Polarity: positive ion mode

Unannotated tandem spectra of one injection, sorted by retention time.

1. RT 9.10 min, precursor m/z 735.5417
115.111 [9155]
117.090 [10000]
173.153 [7417]
174.159 [1947]
175.133 [5952]
203.163 [1705]
231.194 [1731]
233.174 [4443]
291.217 [2688]
407.305 [1783]

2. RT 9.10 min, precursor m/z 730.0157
727.509 [10000]
728.011 [8687]
728.512 [4497]

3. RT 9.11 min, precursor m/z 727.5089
115.111 [66]
173.154 [104]
214.154 [88]
243.176 [100]
272.197 [87]
301.218 [63]
725.031 [495]
725.533 [412]
727.509 [10000]

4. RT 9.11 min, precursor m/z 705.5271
99.079 [994]
101.095 [1146]
115.074 [1239]
115.110 [7573]
117.090 [10000]
173.153 [7734]
175.133 [7222]
231.196 [1367]
233.175 [4031]
291.217 [1685]

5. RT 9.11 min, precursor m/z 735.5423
115.110 [6323]
117.089 [9453]
173.153 [10000]
175.133 [7671]
203.165 [2062]
231.196 [2236]
233.176 [4268]
261.203 [1198]
291.218 [2646]
349.259 [2690]

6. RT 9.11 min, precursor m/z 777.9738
115.111 [1040]
117.089 [1343]
173.153 [1208]
718.496 [1622]
718.999 [1768]
726.499 [10000]
727.003 [9912]
727.504 [5435]
728.008 [2170]
777.970 [4531]

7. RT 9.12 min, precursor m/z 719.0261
81.029 [2791]
115.110 [4463]
117.090 [1595]
173.153 [6362]
185.134 [5718]
214.155 [10000]
231.195 [2125]
243.176 [6309]
272.197 [3625]
301.218 [2010]

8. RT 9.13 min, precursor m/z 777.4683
233.176 [845]
698.490 [729]
718.508 [1459]
718.999 [1718]
719.510 [774]
726.502 [10000]
727.000 [9634]
727.511 [3879]
728.008 [1450]
777.470 [2456]

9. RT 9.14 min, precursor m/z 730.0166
727.509 [10000]
728.010 [8926]
728.512 [4834]

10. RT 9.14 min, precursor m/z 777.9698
117.089 [861]
214.156 [889]
698.479 [777]
718.499 [2209]
719.005 [1854]
726.502 [10000]
727.004 [6367]
727.508 [4802]
728.011 [3267]
777.975 [4062]

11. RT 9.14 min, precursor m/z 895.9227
166.133 [253]
265.147 [237]
726.500 [280]
727.511 [10000]
728.010 [9194]
728.513 [4927]
728.573 [253]
729.017 [1815]
729.517 [452]
730.018 [409]

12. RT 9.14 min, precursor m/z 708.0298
101.095 [1117]
115.074 [1426]
115.111 [7231]
117.090 [10000]
173.153 [7739]
174.154 [1143]
175.133 [7183]
231.195 [1218]
233.174 [3972]
291.217 [1505]

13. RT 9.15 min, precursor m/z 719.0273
81.029 [2791]
115.110 [4575]
117.090 [1500]
173.154 [6436]
185.134 [5630]
214.155 [10000]
231.196 [2146]
243.177 [6104]
272.197 [3325]
301.219 [1907]

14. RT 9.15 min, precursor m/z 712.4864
81.029 [3928]
115.111 [7822]
117.090 [3210]
173.154 [9771]
185.134 [6147]
214.155 [10000]
231.195 [2859]
233.173 [1826]
243.176 [6099]
272.198 [3315]

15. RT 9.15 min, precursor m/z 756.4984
115.107 [833]
231.192 [703]
243.177 [435]
727.508 [9868]
728.014 [10000]
728.512 [4312]
728.638 [326]
729.010 [1500]
729.506 [754]
754.042 [515]

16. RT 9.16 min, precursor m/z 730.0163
727.509 [10000]
728.010 [8638]
728.512 [4460]

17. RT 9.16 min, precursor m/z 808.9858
727.510 [10000]
728.010 [7695]
728.512 [3379]
729.015 [798]
729.517 [254]
806.558 [215]

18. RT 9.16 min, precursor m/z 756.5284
87.056 [234]
173.154 [547]
727.508 [4980]
728.012 [3579]
728.517 [1664]
729.007 [509]
753.570 [349]
754.054 [580]
754.553 [646]
756.529 [10000]

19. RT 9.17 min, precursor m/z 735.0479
115.110 [9844]
117.090 [8794]
118.094 [1631]
173.153 [9834]
175.133 [10000]
203.164 [1854]
231.198 [2201]
233.174 [4949]
261.212 [1407]
291.214 [4436]

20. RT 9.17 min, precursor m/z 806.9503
727.508 [10000]
728.010 [5913]
728.510 [2385]
729.011 [696]

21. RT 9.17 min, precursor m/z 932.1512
175.127 [1022]
661.457 [949]
726.490 [1047]
727.004 [1436]
727.508 [7614]
728.007 [3819]
728.518 [1484]
929.655 [1436]
930.640 [2336]
932.141 [10000]

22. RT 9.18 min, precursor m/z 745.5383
81.030 [2966]
101.095 [3201]
115.110 [8950]
117.090 [4426]
173.153 [10000]
214.155 [9131]
231.196 [4487]
243.176 [7837]
272.198 [5146]
301.221 [2668]

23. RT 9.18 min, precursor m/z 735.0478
115.073 [2264]
115.111 [6597]
117.090 [7026]
173.152 [10000]
174.157 [1271]
175.133 [5166]
231.194 [2039]
233.174 [4253]
291.213 [1322]
731.558 [1086]

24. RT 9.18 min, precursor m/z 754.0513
99.078 [744]
115.111 [1583]
117.089 [704]
173.152 [1042]
233.174 [839]
272.194 [744]
727.508 [10000]
728.009 [5576]
728.516 [2435]
754.046 [4072]

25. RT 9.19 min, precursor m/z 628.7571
108.082 [1120]
117.091 [1639]
185.139 [934]
190.899 [1805]
214.158 [1556]
215.149 [955]
231.196 [955]
272.199 [996]
447.290 [1079]
628.762 [10000]

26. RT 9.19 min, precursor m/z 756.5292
115.112 [109]
173.155 [108]
214.157 [125]
243.176 [107]
727.509 [339]
728.009 [255]
729.011 [78]
754.053 [503]
754.553 [492]
756.530 [10000]

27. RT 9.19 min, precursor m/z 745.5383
81.029 [4248]
115.111 [7842]
117.089 [3242]
173.152 [9741]
185.135 [4417]
214.155 [10000]
233.175 [2061]
243.177 [5542]
272.196 [5488]
301.219 [3320]

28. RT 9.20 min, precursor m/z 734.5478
101.095 [2108]
115.111 [6343]
117.089 [10000]
118.091 [1562]
159.140 [1354]
173.153 [7251]
175.132 [5015]
231.196 [2195]
233.173 [3030]
291.216 [1683]

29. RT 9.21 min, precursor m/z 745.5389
81.029 [2725]
115.111 [7178]
117.089 [2120]
173.153 [8442]
185.134 [5571]
214.156 [10000]
231.196 [2913]
243.176 [5898]
272.197 [4395]
301.218 [2559]

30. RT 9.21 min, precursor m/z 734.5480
115.073 [1445]
115.111 [6406]
117.090 [10000]
173.154 [7822]
174.153 [1199]
175.133 [5615]
231.193 [1392]
233.175 [3115]
291.218 [1534]
349.259 [1216]
